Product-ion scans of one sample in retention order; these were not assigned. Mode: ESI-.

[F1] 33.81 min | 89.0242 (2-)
m/z 51.703 = 0.04; 54.772 = 0.04; 56.025 = 0.04; 56.211 = 0.04; 59.013 = 1.00; 59.445 = 0.04; 60.629 = 0.05; 60.993 = 0.66; 65.425 = 0.04; 68.693 = 0.04; 70.790 = 0.05; 73.197 = 0.04; 89.024 = 0.71; 95.653 = 0.05.

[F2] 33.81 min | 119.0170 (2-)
m/z 60.974 = 0.02; 64.833 = 0.01; 73.029 = 0.05; 75.008 = 0.07; 75.033 = 0.01; 76.329 = 0.01; 76.970 = 0.38; 87.722 = 0.01; 89.654 = 0.01; 94.981 = 0.14; 101.006 = 0.02; 119.017 = 1.00; 120.943 = 0.01; 135.582 = 0.01.

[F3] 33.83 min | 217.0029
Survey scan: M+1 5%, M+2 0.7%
m/z 59.013 = 1.00; 174.993 = 0.44; 217.003 = 0.08.

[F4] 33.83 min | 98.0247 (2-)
m/z 53.301 = 0.01; 57.921 = 0.01; 67.415 = 0.01; 67.714 = 0.01; 69.098 = 0.01; 71.013 = 0.01; 76.431 = 0.01; 86.050 = 0.01; 96.138 = 0.01; 98.025 = 1.00; 108.052 = 0.01; 117.725 = 0.01.

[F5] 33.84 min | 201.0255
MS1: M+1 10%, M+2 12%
m/z 59.013 = 1.00; 157.036 = 0.09; 159.015 = 0.04; 201.026 = 0.06.

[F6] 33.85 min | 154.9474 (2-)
m/z 59.013 = 0.02; 72.993 = 0.02; 76.415 = 0.01; 79.291 = 0.01; 84.045 = 0.01; 93.071 = 0.01; 107.681 = 0.01; 111.045 = 0.01; 116.541 = 0.01; 137.470 = 0.01; 148.483 = 0.01; 154.947 = 1.00; 169.458 = 0.01; 172.958 = 0.06.

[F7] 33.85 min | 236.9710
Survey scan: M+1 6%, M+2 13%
m/z 59.013 = 0.82; 78.959 = 0.04; 133.968 = 0.08; 176.971 = 0.12; 177.958 = 0.04; 194.982 = 1.00.

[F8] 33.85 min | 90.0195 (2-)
m/z 51.505 = 0.18; 54.533 = 0.19; 64.239 = 0.25; 70.631 = 0.18; 78.330 = 0.24; 78.332 = 0.26; 79.451 = 0.24; 90.020 = 1.00; 91.587 = 0.25; 97.635 = 0.21; 106.020 = 0.21; 107.613 = 0.22.

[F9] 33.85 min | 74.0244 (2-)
m/z 52.321 = 0.03; 53.729 = 0.03; 57.993 = 0.51; 58.629 = 0.03; 63.159 = 0.03; 63.414 = 0.03; 64.607 = 0.03; 66.736 = 0.03; 67.850 = 0.03; 70.281 = 0.02; 71.756 = 0.03; 72.079 = 0.03; 74.024 = 1.00; 89.194 = 0.03.

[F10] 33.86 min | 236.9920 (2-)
m/z 59.013 = 0.95; 78.959 = 0.06; 133.968 = 0.08; 176.971 = 0.16; 177.958 = 0.04; 194.982 = 1.00.

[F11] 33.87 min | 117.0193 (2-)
m/z 73.029 = 1.00; 99.009 = 0.10; 117.019 = 0.25.

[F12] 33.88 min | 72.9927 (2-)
m/z 51.249 = 0.01; 52.862 = 0.01; 53.276 = 0.01; 56.176 = 0.01; 56.556 = 0.01; 56.615 = 0.01; 57.991 = 0.01; 59.955 = 0.01; 63.718 = 0.01; 64.041 = 0.01; 69.637 = 0.01; 72.993 = 1.00.

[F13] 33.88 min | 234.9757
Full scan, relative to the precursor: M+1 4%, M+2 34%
m/z 59.013 = 1.00; 131.973 = 0.10; 175.963 = 0.07.

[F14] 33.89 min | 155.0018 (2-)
m/z 59.013 = 0.67; 63.513 = 0.18; 72.993 = 0.31; 76.800 = 0.15; 84.045 = 0.32; 86.656 = 0.15; 91.593 = 0.14; 100.299 = 0.16; 116.026 = 0.16; 128.307 = 0.14; 136.362 = 0.14; 140.252 = 0.15; 169.656 = 0.15; 172.958 = 1.00.

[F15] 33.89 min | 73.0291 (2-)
m/z 52.122 = 0.01; 54.531 = 0.01; 56.949 = 0.01; 61.071 = 0.01; 65.533 = 0.01; 69.273 = 0.01; 71.351 = 0.01; 73.029 = 1.00; 76.845 = 0.01; 77.101 = 0.01; 85.697 = 0.01.

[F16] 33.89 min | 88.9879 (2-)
m/z 59.013 = 1.00; 59.650 = 0.04; 60.993 = 0.53; 69.920 = 0.04; 71.125 = 0.04; 72.367 = 0.04; 88.988 = 0.34; 105.134 = 0.05; 105.495 = 0.05.

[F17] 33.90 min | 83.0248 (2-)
m/z 51.865 = 0.03; 52.347 = 0.03; 59.008 = 0.03; 65.014 = 0.17; 68.001 = 0.05; 77.964 = 0.04; 83.025 = 1.00.

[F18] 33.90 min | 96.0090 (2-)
m/z 50.068 = 0.06; 52.019 = 0.42; 57.879 = 0.05; 63.547 = 0.06; 68.014 = 0.29; 73.557 = 0.06; 77.969 = 0.76; 78.075 = 0.06; 79.720 = 0.06; 81.170 = 0.06; 84.581 = 0.06; 93.043 = 0.06; 96.009 = 1.00; 106.677 = 0.07.

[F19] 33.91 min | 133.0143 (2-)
m/z 59.013 = 0.03; 71.013 = 0.42; 72.993 = 0.09; 89.024 = 0.08; 115.004 = 1.00; 133.014 = 0.41.

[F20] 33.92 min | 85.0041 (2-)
m/z 50.808 = 0.01; 50.816 = 0.01; 52.697 = 0.01; 57.993 = 0.10; 64.072 = 0.01; 69.365 = 0.01; 85.004 = 1.00; 98.332 = 0.01.

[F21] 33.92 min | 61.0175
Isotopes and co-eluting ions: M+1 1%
m/z 60.988 = 0.07; 60.993 = 0.04; 61.018 = 1.00.

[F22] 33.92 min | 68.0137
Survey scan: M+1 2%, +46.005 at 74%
m/z 50.003 = 0.57; 65.998 = 0.03; 68.014 = 1.00.

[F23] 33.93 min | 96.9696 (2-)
m/z 78.959 = 1.00; 96.970 = 0.22.

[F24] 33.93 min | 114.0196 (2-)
m/z 51.504 = 0.02; 52.019 = 0.13; 64.757 = 0.02; 72.009 = 0.05; 72.993 = 0.26; 96.009 = 1.00; 99.805 = 0.02; 104.711 = 0.02; 106.377 = 0.02; 114.020 = 0.10.

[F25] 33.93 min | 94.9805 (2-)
m/z 76.970 = 1.00; 94.981 = 0.56.

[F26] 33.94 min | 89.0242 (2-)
m/z 59.013 = 1.00; 60.993 = 0.34; 69.247 = 0.04; 78.776 = 0.04; 82.719 = 0.04; 87.189 = 0.05; 89.024 = 0.61; 99.787 = 0.04; 104.447 = 0.05.

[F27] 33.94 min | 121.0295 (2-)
m/z 60.404 = 0.02; 62.452 = 0.02; 64.654 = 0.02; 66.412 = 0.02; 73.185 = 0.02; 80.524 = 0.02; 84.028 = 0.02; 85.921 = 0.02; 86.522 = 0.02; 87.860 = 0.02; 88.686 = 0.02; 93.034 = 0.16; 99.363 = 0.02; 121.029 = 1.00.

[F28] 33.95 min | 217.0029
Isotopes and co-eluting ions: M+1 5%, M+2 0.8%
m/z 59.013 = 1.00; 174.993 = 0.42; 217.003 = 0.08.

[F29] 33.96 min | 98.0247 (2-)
m/z 50.254 = 0.01; 50.491 = 0.01; 52.416 = 0.01; 53.050 = 0.01; 59.001 = 0.01; 60.851 = 0.01; 62.775 = 0.01; 68.726 = 0.01; 70.029 = 0.01; 70.523 = 0.01; 88.544 = 0.01; 89.337 = 0.01; 96.010 = 0.01; 98.025 = 1.00.

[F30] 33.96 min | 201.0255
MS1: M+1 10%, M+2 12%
m/z 59.013 = 1.00; 157.036 = 0.07; 159.015 = 0.04; 201.025 = 0.06.

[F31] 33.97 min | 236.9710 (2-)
m/z 59.013 = 1.00; 78.959 = 0.07; 133.968 = 0.10; 152.971 = 0.02; 176.971 = 0.19; 177.958 = 0.05; 194.982 = 0.98.

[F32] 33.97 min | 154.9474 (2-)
m/z 72.993 = 0.01; 73.525 = 0.01; 84.045 = 0.01; 88.862 = 0.01; 111.020 = 0.01; 115.246 = 0.01; 145.078 = 0.01; 147.106 = 0.01; 147.349 = 0.01; 154.947 = 1.00; 157.195 = 0.01; 163.771 = 0.01; 167.482 = 0.01; 172.958 = 0.08.

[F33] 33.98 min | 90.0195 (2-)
m/z 52.999 = 0.39; 54.403 = 0.37; 66.042 = 0.40; 67.808 = 0.42; 72.161 = 0.41; 78.912 = 0.42; 83.568 = 0.42; 90.019 = 1.00; 91.961 = 0.47.

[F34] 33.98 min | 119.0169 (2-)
m/z 59.013 = 0.02; 60.975 = 0.02; 73.029 = 0.02; 75.008 = 0.05; 75.033 = 0.02; 76.970 = 0.39; 78.226 = 0.01; 94.981 = 0.17; 100.004 = 0.01; 101.006 = 0.03; 101.044 = 0.01; 101.890 = 0.01; 117.419 = 0.01; 119.017 = 1.00.

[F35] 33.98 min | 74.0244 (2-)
m/z 57.993 = 0.53; 61.573 = 0.03; 62.182 = 0.03; 66.444 = 0.03; 71.012 = 0.03; 74.024 = 1.00; 79.800 = 0.03; 88.186 = 0.03.

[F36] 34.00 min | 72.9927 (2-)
m/z 55.378 = 0.01; 57.241 = 0.01; 59.484 = 0.01; 64.288 = 0.01; 71.457 = 0.01; 72.993 = 1.00; 74.940 = 0.01; 78.903 = 0.01.

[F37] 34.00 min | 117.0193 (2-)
m/z 73.029 = 1.00; 99.009 = 0.09; 117.019 = 0.26.

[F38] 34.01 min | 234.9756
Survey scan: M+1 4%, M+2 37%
m/z 59.013 = 1.00; 131.973 = 0.11; 175.963 = 0.06.

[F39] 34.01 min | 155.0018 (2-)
m/z 54.411 = 0.17; 59.013 = 0.42; 60.354 = 0.16; 69.778 = 0.17; 72.993 = 0.46; 77.878 = 0.16; 81.359 = 0.17; 86.406 = 0.16; 87.564 = 0.20; 114.747 = 0.18; 122.679 = 0.22; 130.403 = 0.20; 163.152 = 0.21; 172.958 = 1.00.

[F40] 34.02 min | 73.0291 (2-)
m/z 50.390 = 0.01; 50.392 = 0.01; 53.017 = 0.01; 73.029 = 1.00.

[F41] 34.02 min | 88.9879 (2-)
m/z 53.863 = 0.04; 59.013 = 1.00; 59.659 = 0.04; 60.993 = 0.46; 61.628 = 0.04; 62.311 = 0.04; 65.260 = 0.04; 74.459 = 0.04; 76.197 = 0.05; 77.943 = 0.04; 88.988 = 0.24; 90.901 = 0.04; 99.109 = 0.04; 99.250 = 0.04.

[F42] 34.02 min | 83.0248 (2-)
m/z 50.741 = 0.03; 56.475 = 0.04; 58.376 = 0.04; 62.416 = 0.04; 64.990 = 0.04; 65.014 = 0.19; 65.998 = 0.05; 66.564 = 0.04; 68.001 = 0.06; 83.025 = 1.00; 86.937 = 0.04; 95.284 = 0.04; 104.980 = 0.05.

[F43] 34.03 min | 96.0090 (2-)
m/z 51.278 = 0.07; 52.019 = 0.56; 57.714 = 0.06; 67.323 = 0.07; 68.014 = 0.14; 77.969 = 0.69; 90.701 = 0.07; 96.009 = 1.00; 102.632 = 0.07.

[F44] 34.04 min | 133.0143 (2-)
m/z 59.013 = 0.04; 71.013 = 0.44; 72.993 = 0.09; 89.024 = 0.07; 115.004 = 1.00; 133.014 = 0.42.

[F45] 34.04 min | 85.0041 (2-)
m/z 56.367 = 0.01; 57.993 = 0.09; 58.316 = 0.01; 61.172 = 0.01; 79.433 = 0.01; 81.652 = 0.01; 85.004 = 1.00.

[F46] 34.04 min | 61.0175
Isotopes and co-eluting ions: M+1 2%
m/z 60.988 = 0.07; 60.993 = 0.04; 61.018 = 1.00.

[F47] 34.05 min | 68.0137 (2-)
m/z 50.003 = 0.60; 65.998 = 0.02; 68.014 = 1.00.

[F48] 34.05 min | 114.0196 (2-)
m/z 52.019 = 0.13; 67.385 = 0.02; 72.009 = 0.02; 72.993 = 0.23; 96.009 = 1.00; 114.020 = 0.10.

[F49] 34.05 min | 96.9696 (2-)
m/z 78.959 = 1.00; 96.970 = 0.21.

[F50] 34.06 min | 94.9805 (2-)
m/z 76.970 = 1.00; 94.981 = 0.61.

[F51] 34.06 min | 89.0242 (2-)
m/z 59.013 = 1.00; 60.993 = 0.61; 62.324 = 0.04; 64.708 = 0.04; 65.143 = 0.04; 72.366 = 0.04; 75.664 = 0.04; 76.456 = 0.04; 79.968 = 0.04; 89.024 = 0.79; 93.018 = 0.05; 105.067 = 0.04.

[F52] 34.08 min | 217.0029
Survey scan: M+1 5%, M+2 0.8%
m/z 59.013 = 1.00; 174.993 = 0.41; 217.003 = 0.07.

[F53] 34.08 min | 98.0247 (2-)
m/z 66.035 = 0.01; 79.616 = 0.01; 81.086 = 0.01; 94.382 = 0.01; 98.025 = 1.00; 101.628 = 0.01; 108.656 = 0.01.

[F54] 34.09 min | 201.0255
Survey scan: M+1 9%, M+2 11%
m/z 59.013 = 1.00; 157.036 = 0.09; 159.015 = 0.04; 201.026 = 0.07.

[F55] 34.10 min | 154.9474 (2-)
m/z 59.013 = 0.02; 68.611 = 0.01; 70.293 = 0.01; 72.993 = 0.02; 74.494 = 0.01; 88.376 = 0.01; 95.245 = 0.01; 95.450 = 0.01; 102.430 = 0.01; 105.121 = 0.01; 110.292 = 0.01; 113.350 = 0.01; 154.947 = 1.00; 172.958 = 0.08.

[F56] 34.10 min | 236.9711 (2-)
m/z 59.013 = 0.86; 78.959 = 0.06; 133.968 = 0.08; 152.971 = 0.04; 176.971 = 0.12; 177.958 = 0.05; 194.982 = 1.00.

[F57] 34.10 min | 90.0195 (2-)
m/z 50.446 = 0.34; 53.992 = 0.37; 54.434 = 0.32; 55.135 = 0.39; 58.929 = 0.32; 68.315 = 0.34; 68.737 = 0.44; 73.652 = 0.34; 76.237 = 0.48; 84.746 = 0.37; 90.020 = 1.00; 96.375 = 0.39; 106.988 = 0.38.

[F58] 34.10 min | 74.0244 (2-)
m/z 54.225 = 0.03; 54.879 = 0.03; 55.097 = 0.03; 55.302 = 0.03; 57.993 = 0.55; 58.005 = 0.08; 63.305 = 0.04; 67.740 = 0.03; 67.900 = 0.03; 74.024 = 1.00; 77.397 = 0.03; 77.499 = 0.03.

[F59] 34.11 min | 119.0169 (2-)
m/z 58.373 = 0.01; 73.029 = 0.03; 75.008 = 0.06; 75.033 = 0.03; 76.970 = 0.38; 84.314 = 0.01; 85.193 = 0.01; 89.360 = 0.01; 94.980 = 0.14; 101.006 = 0.06; 105.541 = 0.01; 117.001 = 0.02; 119.017 = 1.00; 139.989 = 0.01.

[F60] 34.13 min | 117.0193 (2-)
m/z 73.029 = 1.00; 99.009 = 0.10; 117.019 = 0.23.

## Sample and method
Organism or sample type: Mus musculus
Acquired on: Thermo Exactive Plus Orbitrap
Sample: treatment: cystine starvation plus LPS; time: 9 h; method: HILIC, negative mode; material: bone marrow-derived macrophages; genotype: wild type; chromatography: HILIC; XBridge BEH Amide (150 x 2.1mm, 2.5um)
Dataset: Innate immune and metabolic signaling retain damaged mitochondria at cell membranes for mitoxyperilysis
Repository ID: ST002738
